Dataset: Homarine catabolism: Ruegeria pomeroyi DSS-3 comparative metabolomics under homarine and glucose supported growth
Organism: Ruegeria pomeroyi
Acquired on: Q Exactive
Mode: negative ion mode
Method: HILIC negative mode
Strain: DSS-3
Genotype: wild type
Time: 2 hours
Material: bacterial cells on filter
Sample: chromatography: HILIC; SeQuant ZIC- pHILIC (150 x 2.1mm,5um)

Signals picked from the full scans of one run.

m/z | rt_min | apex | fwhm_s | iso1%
78.9578 | 11.97 | 4.2e4 | 5 | -
116.0243 | 11.97 | 3.9e4 | 8 | -
156.9432 | 11.99 | 2.1e5 | 53 | -
115.0024 | 11.99 | 6.1e4 | 22 | -
152.0457 | 11.99 | 4.8e4 | 12 | -
175.9535 | 11.99 | 4.7e4 | 15 | -
187.0618 | 11.99 | 3.8e4 | 15 | -
129.0546 | 11.99 | 3.4e4 | 19 | -
221.1544 | 11.99 | 3.3e4 | 22 | -
121.0432 | 12.01 | 3.3e5 | 4 | -
133.0324 | 12.01 | 8.7e4 | 15 | -
80.9156 | 12.01 | 7.0e4 | 60 | -
170.9961 | 12.01 | 5.7e4 | 14 | -
383.9728 | 12.02 | 5.5e4 | 13 | -
96.0554 | 12.02 | 5.3e4 | 18 | -
198.0779 | 12.02 | 5.2e4 | 6 | -
82.0479 | 12.02 | 3.5e4 | 17 | -
155.9460 | 12.04 | 3.6e5 | 37 | 16
174.0400 | 12.04 | 2.2e5 | 11 | -
311.9017 | 12.04 | 2.1e5 | 24 | -
234.9214 | 12.04 | 1.5e5 | 31 | -
134.9720 | 12.06 | 6.9e4 | 34 | -
82.9597 | 12.06 | 4.3e4 | 16 | -
94.9962 | 12.06 | 3.3e4 | 14 | -
80.0105 | 12.07 | 1.0e5 | 19 | -
286.9120 | 12.07 | 1.0e5 | 33 | -
157.0113 | 12.07 | 5.0e4 | 62 | -
98.0235 | 12.09 | 1.9e5 | 39 | -
61.0205 | 12.09 | 8.6e4 | 26 | -
218.9630 | 12.09 | 6.2e4 | 24 | -
203.0668 | 12.09 | 6.1e4 | 11 | -
296.0864 | 12.09 | 4.0e4 | 10 | -
162.0664 | 12.11 | 7.3e4 | 13 | -
211.0009 | 12.11 | 7.2e4 | 15 | -
195.9053 | 12.11 | 4.9e4 | 48 | -
272.8832 | 12.11 | 4.6e4 | 12 | -
144.9744 | 12.11 | 4.0e4 | 12 | -
94.9621 | 12.11 | 3.6e4 | 16 | -
171.0056 | 12.12 | 1.8e5 | 12 | -
370.8688 | 12.12 | 1.3e5 | 33 | -
